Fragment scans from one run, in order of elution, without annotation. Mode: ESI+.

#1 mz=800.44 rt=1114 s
strong (>30%): 113.060
medium (5-30%): 114.063 133.086 167.070 169.101 173.060 175.076 177.112 211.148 239.127 241.143 255.138
weak (<5%): 149.060 151.112 153.091 179.107 181.086 195.080 197.096 197.117 209.133 217.085 219.101 237.128 301.144 327.158

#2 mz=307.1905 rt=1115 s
strong (>30%): 149.023
medium (5-30%): 57.071 71.086 98.985 150.027 164.985 177.055 189.021 207.031
weak (<5%): 59.050 89.060 113.060 146.974 218.868

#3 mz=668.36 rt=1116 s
strong (>30%): 173.060 255.138 301.144 359.028 360.029
medium (5-30%): 149.045 151.112 153.091 167.056 167.070 169.101 175.076 177.112 179.107 195.081 197.096 197.117 211.148 215.107 219.101 225.043 227.143 237.128 239.095 239.128 241.144 256.141 273.150 285.010 285.111 299.062 302.147 342.995 345.170 355.069 361.027

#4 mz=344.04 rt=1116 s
strong (>30%): 98.985 174.992
medium (5-30%): 89.060 133.086 176.989 251.000
weak (<5%): 252.997

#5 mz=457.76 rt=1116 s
strong (>30%): 113.060 125.000 133.086
medium (5-30%): 105.034 114.063 155.086 169.026 169.101 173.060 177.112 211.148
weak (<5%): 105.070 121.065 130.159 149.023 167.056 170.105 175.076 183.117 212.152 225.043 239.095 255.138 299.061

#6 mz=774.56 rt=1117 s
strong (>30%): 173.060 536.416 580.442 624.467 756.546 774.557
medium (5-30%): 167.070 169.101 175.076 177.112 179.107 181.086 185.096 195.080 197.096 197.117 211.148 219.102 225.112 239.127 241.144 285.111 367.212 430.353 448.362 474.378 492.390 518.405 537.419 581.446 602.373 625.471 668.494 669.499 712.520 757.550

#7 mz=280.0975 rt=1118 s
strong (>30%): 118.943 136.953 149.023 160.989 179.000
medium (5-30%): 57.071 90.948 180.002
weak (<5%): 72.938 150.027 161.992 177.005 197.011

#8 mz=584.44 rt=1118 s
strong (>30%): 227.200
medium (5-30%): 133.086 167.070 171.138 173.060 175.075 197.117 199.169 228.204
weak (<5%): 169.101 177.112 179.107 239.128 241.142

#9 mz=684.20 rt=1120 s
strong (>30%): 173.060 359.028 360.028 668.494
medium (5-30%): 149.060 151.112 153.091 167.056 167.070 169.101 175.076 177.112 179.106 185.096 195.080 197.096 197.117 211.148 213.091 217.086 225.043 227.200 239.095 239.128 241.144 285.009 285.111 299.061 355.069 361.026 418.995 448.362 492.390 536.414 580.441 624.468

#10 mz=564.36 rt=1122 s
strong (>30%): 133.086 175.075
medium (5-30%): 125.000 131.070 134.089 149.060 151.076 151.112 153.091 167.071 169.026 169.101 173.060 177.091 177.112 179.107 185.096 195.080 195.101 197.096 197.117 211.149 213.052 215.107 217.086 219.101 239.127 241.086 241.143 243.101 285.112 287.127 425.828 443.838 481.815 547.325

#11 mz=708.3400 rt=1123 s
strong (>30%): 165.091 167.071 173.060 175.076 177.112 239.127
medium (5-30%): 147.080 149.060 149.096 151.076 151.112 153.091 166.094 169.026 169.101 174.063 177.091 179.106 185.096 195.080 195.101 197.096 197.117 209.117 211.148 213.091 215.107 217.086 219.101 225.112 241.087 241.142 243.101 255.139 285.111 367.212

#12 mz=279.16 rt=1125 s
strong (>30%): 149.023 160.990 179.000
medium (5-30%): 118.943 136.953 177.005 180.002
weak (<5%): 150.027

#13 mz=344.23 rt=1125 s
strong (>30%): 98.985 174.992
medium (5-30%): 89.060 133.086 176.989
weak (<5%): 251.000 252.997

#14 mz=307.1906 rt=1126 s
strong (>30%): 149.023
medium (5-30%): 57.071 71.086 98.985 150.027 164.985 177.055 189.021 207.031
weak (<5%): 59.050 89.060 113.060 146.974 218.868

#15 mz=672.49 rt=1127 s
strong (>30%): 227.200
medium (5-30%): 151.112 167.070 169.101 173.060 175.076 175.133 177.112 179.107 195.081 197.117 211.148 217.086 228.204 239.128 241.143 285.112
weak (<5%): 149.060 149.096 151.076 153.091 171.117 171.138 185.096 195.102 197.097 199.169 213.092 219.100 225.112 243.101 255.138 277.182 367.213

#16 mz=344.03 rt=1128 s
strong (>30%): 98.985 174.992
medium (5-30%): 89.060 133.086 176.989
weak (<5%): 251.000 252.997

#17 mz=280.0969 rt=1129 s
strong (>30%): 118.943 136.953 149.023 160.990 179.000
medium (5-30%): 57.071 90.948 180.003
weak (<5%): 72.938 116.964 150.027 161.992 177.005 226.893

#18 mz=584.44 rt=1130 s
strong (>30%): 227.201
medium (5-30%): 133.086 171.138 173.060 175.076 199.169 228.204 241.143
weak (<5%): 167.071 169.101 177.112 179.107 197.118 239.128

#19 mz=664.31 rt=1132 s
strong (>30%): 165.091 167.070 173.060 175.076 177.112 179.107 197.117 239.127 241.143
medium (5-30%): 147.081 149.060 149.096 151.075 151.112 153.091 166.094 169.026 169.101 177.091 185.096 195.080 195.101 197.096 209.117 211.149 213.091 215.107 217.086 219.101 225.112 241.086 243.101 255.139 280.130 285.111 367.213

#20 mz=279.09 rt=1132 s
strong (>30%): 149.023 160.989 179.000
medium (5-30%): 118.943 136.953 150.027 180.002 279.093
weak (<5%): 177.005 197.011 226.893

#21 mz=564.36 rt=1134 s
strong (>30%): 133.086 175.076
medium (5-30%): 125.000 134.090 149.060 151.112 153.091 167.071 169.026 169.101 173.060 177.113 179.107 185.096 195.080 197.096 197.117 211.148 217.086 219.101 239.127 241.143 243.101 285.112 407.817 425.827 443.839 481.816 547.325
weak (<5%): 131.071 143.060 151.075 176.079 213.052 215.106 255.139

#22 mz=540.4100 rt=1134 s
strong (>30%): 113.060 227.201
medium (5-30%): 133.086 171.138 173.059 199.169 228.204 299.061 300.062 301.059
weak (<5%): 167.055 167.070 169.101 175.075 177.112 197.117 241.143 302.060 346.975 495.834 496.835

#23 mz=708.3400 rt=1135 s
strong (>30%): 165.091 167.071 173.060 175.076 177.112
medium (5-30%): 147.081 149.060 149.096 151.076 151.112 153.091 166.095 169.026 169.101 171.117 174.063 177.091 179.107 185.096 195.081 197.096 197.117 209.117 211.148 213.091 215.107 217.086 219.101 225.112 239.128 241.087 241.143 255.138 277.180 285.112 367.212

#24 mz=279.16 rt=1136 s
strong (>30%): 149.023 160.989 179.000
medium (5-30%): 118.943 136.953 150.027 180.003
weak (<5%): 177.005 197.011

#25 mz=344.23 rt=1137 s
strong (>30%): 98.985 174.992
medium (5-30%): 89.060 133.086 176.989 251.000

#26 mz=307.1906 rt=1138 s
strong (>30%): 149.023
medium (5-30%): 57.071 71.086 98.985 146.974 150.027 164.985 177.055 189.021 207.031
weak (<5%): 59.050 89.060 113.060 206.997 218.868

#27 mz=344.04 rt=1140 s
strong (>30%): 98.985 174.992
medium (5-30%): 89.060 133.086 176.989 251.000
weak (<5%): 252.997 311.196

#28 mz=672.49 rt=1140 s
strong (>30%): 227.201
medium (5-30%): 151.112 167.070 169.101 173.060 175.076 175.133 177.112 179.107 197.117 217.086 228.204 239.128 241.143
weak (<5%): 149.060 149.096 151.076 153.091 165.073 171.138 174.063 185.096 189.091 195.081 197.096 199.169 211.148 213.091 215.107 219.101 225.112 241.086 255.138 285.112 367.212

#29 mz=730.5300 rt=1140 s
strong (>30%): 173.060 492.390 536.416 712.521 730.531
medium (5-30%): 151.112 153.091 167.070 169.101 175.076 177.113 179.106 185.096 195.080 197.096 197.117 211.148 217.086 219.101 239.128 241.142 255.138 285.111 367.214 386.327 430.353 448.363 474.378 518.406 558.349 580.443 581.446 624.468 625.472 668.495 713.524

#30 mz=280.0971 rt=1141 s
strong (>30%): 118.943 136.953 149.023 160.990 179.000
medium (5-30%): 57.071 90.948 180.003
weak (<5%): 72.938 150.027 161.992 177.005 226.893

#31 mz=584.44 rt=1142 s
strong (>30%): 227.201
medium (5-30%): 133.086 167.071 171.138 173.060 175.076 199.169 228.204
weak (<5%): 169.101 177.113 179.106 197.118 239.128 241.143

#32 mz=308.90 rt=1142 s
strong (>30%): 149.023
medium (5-30%): 71.086 98.985 150.027 164.985 177.055 189.021 207.031 308.900
weak (<5%): 89.060 206.996 218.868 258.863 276.873

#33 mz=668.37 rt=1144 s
strong (>30%): 173.060 359.028 360.029
medium (5-30%): 149.045 151.076 151.112 167.056 167.070 169.101 174.063 175.076 177.112 179.107 185.096 195.081 197.096 197.117 211.148 217.086 225.043 227.144 237.128 239.096 239.128 241.086 241.144 255.138 285.010 285.112 299.062 301.144 327.159 342.995 345.170 355.070 361.027

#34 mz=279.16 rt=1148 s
strong (>30%): 149.023 160.989 179.000
medium (5-30%): 118.943 136.953 180.002
weak (<5%): 90.948 150.027 177.005 197.011

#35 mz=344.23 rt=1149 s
strong (>30%): 98.985 174.992
medium (5-30%): 89.060 133.086 176.989 311.196
weak (<5%): 251.000

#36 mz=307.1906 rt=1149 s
strong (>30%): 149.023
medium (5-30%): 57.071 71.086 98.985 150.027 164.984 177.055 189.021 207.031
weak (<5%): 59.050 89.060 113.060 146.974 218.868

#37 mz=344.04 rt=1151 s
strong (>30%): 98.985 174.992
medium (5-30%): 89.060 133.086 176.989
weak (<5%): 251.000 311.196

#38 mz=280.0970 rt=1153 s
strong (>30%): 118.943 136.953 149.023 160.989 179.000
medium (5-30%): 57.071 90.948 180.003
weak (<5%): 72.938 150.027 161.992 177.005 226.893

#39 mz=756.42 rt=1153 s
strong (>30%): 169.101 211.148 255.138
medium (5-30%): 157.086 167.070 170.105 173.060 175.076 177.113 179.106 183.117 197.117 209.133 212.151 221.133 223.148 225.110 237.128 239.147 241.144 256.141 283.169 299.061 327.159 359.029
weak (<5%): 195.081 197.096 217.086 219.101 238.131 239.126 284.172 285.111 301.145 328.163 367.213

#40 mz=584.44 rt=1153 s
strong (>30%): 227.201
medium (5-30%): 133.086 171.138 173.060 175.076 199.169 228.204
weak (<5%): 167.070 169.101 177.112 179.107 197.117 217.086 239.128 241.143 285.111

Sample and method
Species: Theonella swinhoei
MS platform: Q Exactive
Strain: yellow chemotype
Material: whole sponge
Project: Theonella swinhoei (yellow chemotype) and Entotheonella enriched cell fractions
Accession: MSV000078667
